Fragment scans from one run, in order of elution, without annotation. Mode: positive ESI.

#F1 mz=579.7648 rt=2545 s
570.9394	999
571.6647	543
459.1163	186
385.9536	49
460.1146	37
251.9295	35
562.4269	34
363.7138	33
549.2776	33
408.1282	32
273.8800	32
527.6403	28
526.9634	28
295.8538	27
561.2371	25
364.4322	25
341.9568	24
221.1752	22

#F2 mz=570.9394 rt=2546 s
458.9826	999
341.9290	330
450.3349	285
363.7243	236
549.0150	182
221.2165	174
527.1003	166
251.7643	162
319.7977	145
273.7454	132
265.2170	126
385.8174	125
177.2166	118
243.2137	106
357.3942	104
547.3885	85
451.0237	80
295.8283	74

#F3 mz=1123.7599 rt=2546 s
899.6187	999
357.3582	958
617.5388	627
1035.8162	558
705.4996	532
661.4449	529
573.4820	470
353.4172	465
441.2750	454
485.4257	451
771.6898	445
1079.8147	439
618.5460	389
397.3044	325
794.6793	321
313.3204	307
529.0381	297
1103.7341	293

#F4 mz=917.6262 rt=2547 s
899.6420	999
621.3620	459
900.7143	219
898.8764	196
249.1143	170
897.6074	149
881.5926	82
622.4100	75
603.4762	58
896.9521	53
885.6567	53
669.5641	44
882.6929	35
641.5648	33
373.2805	33
867.6901	28
886.7361	27
637.3849	25

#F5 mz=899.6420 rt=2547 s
881.6089	999
621.4075	951
603.4296	504
867.7271	380
249.0896	369
882.7014	192
589.4783	129
585.5158	124
879.7725	107
622.5041	65
604.4609	54
231.1014	43
865.7966	39
435.4206	30
601.4783	28
868.7798	28
731.5775	27
619.4602	26

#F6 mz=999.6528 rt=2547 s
981.7241	999
979.7236	716
980.7076	431
621.4626	289
963.7544	212
961.6946	182
962.9158	118
622.4645	107
979.0955	67
982.7732	50
721.4852	43
733.8099	43
655.3951	42
603.4330	39
639.5369	33
623.4851	33
657.4796	32
363.1588	29

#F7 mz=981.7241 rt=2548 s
963.7241	999
961.6336	676
962.7435	394
731.8165	339
733.8133	332
621.4514	315
949.7807	235
947.6859	181
639.4598	178
943.6909	156
603.3926	150
732.8692	141
637.4048	127
703.4461	120
945.7851	108
363.1575	106
948.7150	102
641.4829	88

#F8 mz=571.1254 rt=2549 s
458.7896	999
450.4531	759
459.5099	464
363.8432	339
527.1916	328
341.8743	326
221.2010	232
273.7054	213
548.9111	213
357.2957	200
319.8629	178
177.2273	171
313.3327	163
265.1117	107
385.7043	97
199.1633	86
549.7029	74
309.3623	73

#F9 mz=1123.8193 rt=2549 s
265.2203	999
899.6877	928
309.2696	873
357.1845	857
441.3531	508
485.1886	460
947.7337	444
815.9407	436
771.6696	394
1079.7793	367
397.3391	362
665.4015	347
661.5684	318
573.3700	311
1018.1404	298
709.7070	290
1080.8197	286
621.3575	285

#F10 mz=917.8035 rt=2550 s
899.5263	999
621.3951	385
900.6470	246
249.1490	147
897.5330	124
622.4362	81
885.6240	65
881.6087	64
603.4686	50
669.5747	43
882.6511	41
867.6164	36
620.7633	29
643.5361	29
363.0242	25
373.4073	25
637.4375	24
883.6594	23

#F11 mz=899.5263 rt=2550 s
621.3901	999
881.7803	702
603.4848	464
867.6760	392
249.0789	298
881.1341	218
882.6672	173
589.4359	121
585.5197	74
622.4324	65
879.5493	62
231.1675	59
604.5573	49
868.7295	40
619.3553	40
601.4050	31
571.6072	24
865.7025	23

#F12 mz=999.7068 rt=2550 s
981.6902	999
979.6921	904
980.8539	617
621.3532	314
963.7209	264
961.7060	203
962.6761	94
622.4014	82
982.6774	73
733.6935	42
721.5202	42
731.5706	36
603.4644	33
655.3932	32
639.4547	30
943.6974	29
623.4462	28
997.7652	28

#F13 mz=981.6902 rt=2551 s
963.7061	999
961.6739	650
733.7519	343
962.6891	333
731.7420	327
949.6901	282
621.4024	245
945.7415	191
603.4155	164
639.4490	140
703.3890	139
947.8165	134
732.7363	115
948.7567	105
363.0208	104
943.7225	94
249.0464	94
641.4969	92

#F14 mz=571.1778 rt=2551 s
459.0410	999
450.4971	323
341.8468	276
363.9491	237
549.1234	194
527.0134	172
221.1678	167
273.7997	141
319.9843	127
313.2889	123
133.0992	115
177.1512	105
295.7253	94
385.8241	92
357.3193	86
460.0102	82
317.8849	82
436.8235	79

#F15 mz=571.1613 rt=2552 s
458.8572	999
450.4649	344
341.9941	343
251.7820	330
527.1306	262
363.7769	258
548.9379	177
295.8633	165
177.1367	137
385.8308	130
133.1528	118
221.1739	115
243.2147	104
265.1855	102
319.6750	99
313.3908	86
199.2242	79
309.3373	77

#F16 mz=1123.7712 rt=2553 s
357.3299	999
441.2518	982
899.6400	911
661.5493	780
1079.6848	700
797.5960	630
397.2747	608
617.4988	587
265.2679	566
1035.7543	541
573.4851	539
313.3228	506
353.3965	494
753.6251	460
900.7530	421
837.7330	394
859.9042	388
1103.7625	373

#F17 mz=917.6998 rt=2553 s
899.8223	999
621.4167	532
899.1993	409
900.7088	294
249.1153	236
897.7007	217
881.5664	101
885.7602	100
622.4488	90
669.6704	68
603.4581	68
637.2887	65
373.3289	57
867.7500	52
882.6729	45
619.4243	38
363.2147	34
883.6340	31

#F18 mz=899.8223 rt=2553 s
621.3912	999
881.7916	906
603.3410	489
249.0731	343
867.6630	320
882.7620	266
881.1528	155
585.4319	130
589.4703	126
622.5106	123
879.6452	112
868.7405	99
604.5165	77
619.5231	69
865.6673	54
866.6636	38
231.0604	31
601.5643	28

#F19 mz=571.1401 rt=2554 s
459.0090	999
341.9192	297
221.2322	230
251.7441	228
450.3470	212
363.7772	206
357.3899	148
526.9813	139
451.0608	134
549.1553	130
319.8496	119
313.3714	97
385.7538	83
309.1093	68
459.9848	65
207.7850	64
295.7040	58
527.7757	54

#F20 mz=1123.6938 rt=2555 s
309.3200	999
357.3416	836
617.4373	781
1080.5249	763
1103.2598	732
899.7009	642
485.3740	565
705.6245	562
483.3522	517
529.4706	501
900.6425	499
1035.7683	475
441.3307	471
797.5087	431
353.1921	427
749.5889	420
265.2919	417
573.3901	371

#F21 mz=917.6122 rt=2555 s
899.6892	999
621.3749	447
900.6743	317
249.1547	220
898.8306	212
897.6672	193
622.4493	95
881.6360	95
885.7581	93
669.5598	90
603.5706	64
867.7605	47
882.6718	47
896.8602	47
637.2288	44
373.3287	39
363.1434	38
231.2199	34

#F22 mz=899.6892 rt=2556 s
881.5397	999
621.3027	886
603.3609	461
867.6149	452
249.1005	400
882.7181	263
585.5131	159
879.5414	125
589.4348	109
604.3893	88
865.5779	87
622.4471	75
619.4716	65
868.7711	56
295.3255	55
231.0583	54
866.6932	43
571.4808	40

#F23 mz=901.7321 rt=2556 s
883.6822	999
869.6895	450
884.6506	367
249.0251	222
870.7119	152
881.8838	67
603.3278	34
867.5996	32
733.6548	30
231.1078	25
621.4219	14
734.6884	12
529.5204	11
601.6024	11

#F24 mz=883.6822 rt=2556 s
249.0555	999
529.3101	732
585.4660	686
603.3681	345
337.3944	311
530.2965	160
586.4979	148
231.1627	143
357.3682	125
604.5096	87
864.2998	77
881.8586	71
571.5781	62
449.5470	55
338.3677	54
339.3150	51
250.1561	50
217.2076	50

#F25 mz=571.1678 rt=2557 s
458.9955	999
341.9390	289
450.2617	234
527.1126	216
363.9093	214
251.8082	211
319.8745	166
133.1107	161
385.9887	147
221.1894	145
357.3885	138
549.3839	137
450.9278	128
313.3503	115
177.1787	108
295.7395	92
265.2217	86
243.2352	80

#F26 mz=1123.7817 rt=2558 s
309.2493	999
1035.8660	792
1079.8099	781
441.3593	738
899.5519	738
1080.7788	644
353.3449	571
357.3396	561
621.4489	556
617.5148	553
485.4053	541
705.5653	536
488.9753	503
709.6230	503
750.2900	500
749.4229	480
991.7609	447
666.9250	388

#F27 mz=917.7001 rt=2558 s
899.7639	999
621.3599	397
899.0757	348
900.6641	320
897.5655	256
249.1486	204
885.6736	139
881.7604	114
669.5947	112
622.4347	97
603.5361	78
637.3462	61
882.6138	54
643.4493	50
373.2623	47
867.6787	47
641.4642	44
883.7126	39

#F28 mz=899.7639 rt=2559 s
881.6458	999
621.4202	682
603.4141	453
867.7449	393
249.1051	352
882.6232	334
585.4372	152
880.9579	125
604.5142	96
879.7100	82
589.4400	80
622.5115	77
619.3796	60
865.6812	52
571.4374	48
868.8349	41
601.5150	35
231.0638	35

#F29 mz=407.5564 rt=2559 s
360.4405	999
362.4389	29
388.9629	17

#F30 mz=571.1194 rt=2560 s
459.0169	999
341.9736	280
450.3336	246
364.0052	180
221.1175	158
251.7662	156
357.3539	137
265.2401	115
549.0970	114
319.9095	110
207.8434	97
526.9158	95
133.1166	94
385.7579	89
177.1743	86
313.2901	81
309.3119	72
295.7452	65

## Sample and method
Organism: Halalkaliarchaeum desulfuricum
MS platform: LTQ XL
Study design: Intact polar lipids of halo(alkali)philic archaea from hypersaline lakes were profiled, one run per strain. The design is a survey of lipid composition across species, with no experimental treatment.
Material: archaeal biomass lipid extract
Setting: hypersaline lake isolate
Project: Lipidome of archaea From Hypersaline Lakes2
Keywords: amylolytic natronoarchaea, sulfur-respiring haloarchaea, hypersaline lakes, lipids, archaea
Accession: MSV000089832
